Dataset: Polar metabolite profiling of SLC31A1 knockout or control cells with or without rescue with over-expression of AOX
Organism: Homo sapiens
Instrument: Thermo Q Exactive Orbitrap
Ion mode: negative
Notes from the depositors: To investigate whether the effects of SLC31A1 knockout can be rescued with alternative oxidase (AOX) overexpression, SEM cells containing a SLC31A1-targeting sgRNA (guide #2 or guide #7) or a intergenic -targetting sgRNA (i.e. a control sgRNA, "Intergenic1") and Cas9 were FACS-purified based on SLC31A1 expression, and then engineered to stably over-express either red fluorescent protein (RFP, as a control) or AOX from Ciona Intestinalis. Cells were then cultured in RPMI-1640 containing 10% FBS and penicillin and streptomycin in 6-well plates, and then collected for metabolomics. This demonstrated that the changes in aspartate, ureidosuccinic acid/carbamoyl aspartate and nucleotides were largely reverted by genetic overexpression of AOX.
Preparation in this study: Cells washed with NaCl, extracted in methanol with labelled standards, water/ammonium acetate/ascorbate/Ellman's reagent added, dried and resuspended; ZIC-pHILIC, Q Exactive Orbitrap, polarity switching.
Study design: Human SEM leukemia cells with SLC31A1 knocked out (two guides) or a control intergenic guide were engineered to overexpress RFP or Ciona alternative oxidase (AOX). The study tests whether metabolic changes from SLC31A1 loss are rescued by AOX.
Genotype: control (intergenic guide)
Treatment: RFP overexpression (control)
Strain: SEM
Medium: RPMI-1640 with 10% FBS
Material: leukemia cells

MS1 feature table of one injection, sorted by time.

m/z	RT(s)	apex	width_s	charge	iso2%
335.061	1086	1.1e5	11	-	-
441.895	1086	9.5e4	10	-	-
71.014	1086	9.1e4	10	-	-
458.911	1086	8.7e4	4	-	-
288.888	1086	7.3e4	12	-	-
164.978	1087	1.2e6	37	-	-
228.923	1087	3.8e5	23	-	-
84.991	1087	2.0e5	31	-	-
845.732	1087	1.5e5	7	-	-
372.894	1087	1.5e5	36	-	-
878.215	1088	1.8e5	6	-	-
306.922	1088	1.6e5	22	-	-
403.878	1088	1.1e5	12	-	-
297.914	1088	7.2e4	6	-	-
349.390	1090	8.4e4	3	-	-
229.023	1091	1.5e5	10	-	-
101.989	1091	1.1e5	15	-	-
228.839	1093	1.1e5	6	-	-
767.753	1093	8.9e4	9	-	-
138.015	1093	8.2e4	12	-	-
124.002	1094	4.9e5	12	-	-
162.968	1094	4.3e5	15	-	-
567.803	1094	2.1e5	10	-	-
162.970	1094	1.6e5	7	-	-
71.014	1094	7.9e4	7	-	-
191.951	1094	7.3e4	6	-	-
779.735	1096	2.5e5	9	-	-
461.838	1096	2.0e5	7	-	-
878.715	1096	1.3e5	7	-	-
852.717	1096	1.2e5	10	-	-
211.953	1096	1.1e5	6	-	-
905.696	1096	1.1e5	9	-	-
364.880	1096	8.2e4	3	-	-
673.770	1097	3.5e5	9	1	-
693.766	1097	2.7e5	9	-	-
409.357	1097	7.6e4	11	-	-
726.751	1097	3.4e5	9	1	-
620.786	1097	2.9e5	9	-	-
746.747	1097	2.6e5	13	-	-
668.765	1097	2.0e5	10	-	-
799.732	1097	2.0e5	9	-	-
832.715	1097	1.8e5	9	-	-
587.799	1097	1.5e5	9	-	-
458.833	1097	1.3e5	13	-	-
188.949	1097	1.1e5	9	-	-
356.375	1097	1.0e5	9	-	-
538.838	1097	8.4e4	6	-	-
830.052	1097	7.1e4	7	-	-
913.681	1097	7.0e4	6	-	-
408.856	1099	1.1e6	9	1	-
946.671	1099	3.0e5	10	-	-
640.783	1099	2.6e5	9	-	-
701.753	1099	2.0e5	7	-	-
200.958	1099	1.2e5	33	-	-
787.721	1099	1.1e5	7	-	-
498.845	1099	1.1e5	13	-	-
376.371	1099	1.1e5	9	-	-
774.733	1099	1.0e5	12	-	-
688.769	1099	8.2e4	9	-	-
375.869	1100	8.4e5	12	1	-
681.758	1100	1.9e5	7	1	-
415.859	1100	1.3e5	15	-	-
522.806	1100	1.2e6	12	1	8
355.873	1100	1.1e6	12	1	-
628.774	1100	8.7e5	11	1	9
562.801	1100	7.6e5	11	1	12
840.707	1100	5.3e5	10	-	-
284.899	1100	5.0e5	15	-	-
734.738	1100	4.4e5	12	-	-
648.770	1100	2.0e5	6	1	-
500.824	1100	1.6e5	5	-	-
754.737	1100	1.4e5	7	-	-
432.874	1100	1.2e5	14	-	-
807.717	1100	1.2e5	6	-	-
481.831	1100	9.6e4	10	-	-
359.871	1100	7.7e4	10	-	-
383.857	1101	2.3e5	9	1	-
575.789	1101	1.1e5	8	1	-
595.786	1101	1.1e5	7	-	-
856.681	1102	3.2e5	10	-	-
352.869	1102	2.4e5	15	-	-
392.881	1102	1.8e5	16	-	-
742.724	1102	1.5e5	7	-	-
656.756	1102	1.4e5	7	-	-
762.724	1102	1.2e5	7	-	-
684.742	1102	1.2e5	10	-	-
583.777	1102	1.1e5	6	-	-
795.709	1102	1.0e5	7	-	-
163.016	1102	9.4e4	9	-	-
364.860	1102	7.1e4	6	-	-
689.745	1103	1.3e5	9	-	-
664.743	1103	1.1e5	9	-	-
180.932	1103	3.6e5	26	-	-
363.860	1103	3.6e5	10	-	-
578.774	1103	3.6e5	12	-	-
286.917	1103	3.3e5	19	-	-
285.933	1103	3.2e5	18	-	-
750.715	1103	2.7e5	9	-	-
326.909	1103	2.5e5	15	-	-
269.901	1103	2.2e5	21	1	-
288.896	1103	1.9e5	4	-	-
342.883	1103	1.7e5	21	-	-
477.811	1103	1.4e5	8	-	-
962.646	1103	1.3e5	10	-	-
325.925	1103	1.2e5	13	-	-
425.829	1103	1.0e5	11	-	-
293.899	1103	9.7e4	12	-	-
778.697	1103	7.3e4	9	-	-
187.935	1103	7.1e4	15	-	-
646.746	1103	6.9e4	12	-	-
538.780	1104	5.0e5	15	1	-
309.894	1104	2.1e5	16	-	-
474.807	1104	1.2e5	15	-	-
636.760	1104	1.2e5	9	-	-
603.772	1104	9.1e4	9	1	-
516.799	1104	6.9e4	15	-	-
644.747	1105	4.4e5	12	-	-
371.847	1105	2.4e5	11	-	-
302.891	1105	1.7e5	26	-	-
872.654	1105	1.5e5	14	-	-
219.961	1105	1.4e5	24	-	-
697.731	1105	1.4e5	6	-	-
978.619	1105	1.2e5	11	-	-
203.929	1105	1.1e5	23	-	-
469.824	1105	1.0e5	10	-	-
725.713	1105	8.4e4	8	-	-
700.716	1105	7.6e4	15	-	-
717.727	1105	7.6e4	8	-	-
758.702	1105	7.1e4	6	-	-
660.721	1106	2.3e5	30	1	-
591.763	1106	9.5e4	9	1	-
540.778	1106	8.4e4	14	-	-
611.762	1106	7.7e4	9	-	-
472.809	1106	8.4e5	15	1	-
220.945	1106	3.8e5	17	-	-
424.829	1106	3.1e5	14	-	-
594.748	1106	2.2e5	20	-	-
888.628	1106	1.6e5	27	-	-
391.842	1106	1.5e5	17	1	-
272.901	1106	1.3e5	17	-	-
485.798	1106	1.0e5	19	1	-
206.929	1106	1.0e5	26	-	-
312.894	1106	8.2e4	12	-	-
672.730	1106	7.5e4	11	1	-
645.749	1106	7.1e4	8	-	-
766.688	1108	2.0e5	12	-	-
782.662	1108	1.2e5	27	-	-
652.734	1108	1.1e5	6	1	-
599.750	1108	9.4e4	10	-	-
994.593	1108	8.6e4	11	-	-
179.938	1108	7.6e4	21	-	-
204.903	1108	7.3e4	18	-	-
733.700	1108	6.9e4	8	-	-
434.814	1109	1.9e5	19	-	-
610.724	1109	1.1e5	21	-	-
325.868	1109	9.5e4	23	-	-
382.819	1109	7.6e5	20	-	-
262.878	1109	4.6e5	22	-	-
488.783	1109	4.4e5	21	-	-
554.756	1109	3.5e5	24	1	-
184.930	1109	1.9e5	29	-	-
570.730	1109	1.9e5	19	-	-
384.817	1109	1.8e5	17	-	-
300.873	1109	9.1e4	20	-	-
379.834	1109	8.9e4	12	-	-
713.705	1109	7.9e4	9	-	-
196.906	1109	7.1e4	21	-	-
448.790	1110	7.4e5	21	-	-
450.788	1110	1.5e5	22	-	-
72.970	1111	1.1e6	27	-	-
161.958	1111	4.2e5	26	-	-
180.952	1111	2.0e5	27	-	-
440.804	1111	1.5e5	21	-	-
285.875	1111	1.2e5	20	-	-
156.952	1111	1.1e5	30	-	-
490.781	1111	1.0e5	20	-	-
261.883	1111	8.9e4	19	-	-
532.772	1111	8.2e4	20	-	-
301.907	1111	7.6e4	22	-	-
399.831	1111	6.9e4	22	-	-
160.950	1112	1.3e6	27	-	-
464.764	1112	3.2e5	17	-	-
118.958	1112	2.8e5	27	-	-
398.793	1112	2.4e5	16	-	-
344.824	1112	2.0e5	18	-	-
504.756	1112	1.9e5	18	-	-
119.002	1112	1.9e5	29	-	-
304.870	1112	1.4e5	21	-	-
97.984	1112	1.2e5	29	-	-
798.636	1112	1.0e5	17	-	-
74.968	1112	9.5e4	29	-	-
556.754	1112	8.5e4	21	-	-
449.791	1112	7.0e4	16	-	-
342.826	1114	1.0e6	17	-	-
276.854	1114	8.3e5	17	-	-
194.908	1114	4.5e5	23	-	-
140.940	1114	2.6e5	29	-	-
278.852	1114	1.9e5	16	-	-
238.860	1114	1.7e5	15	-	-
676.697	1114	1.7e5	21	-	-
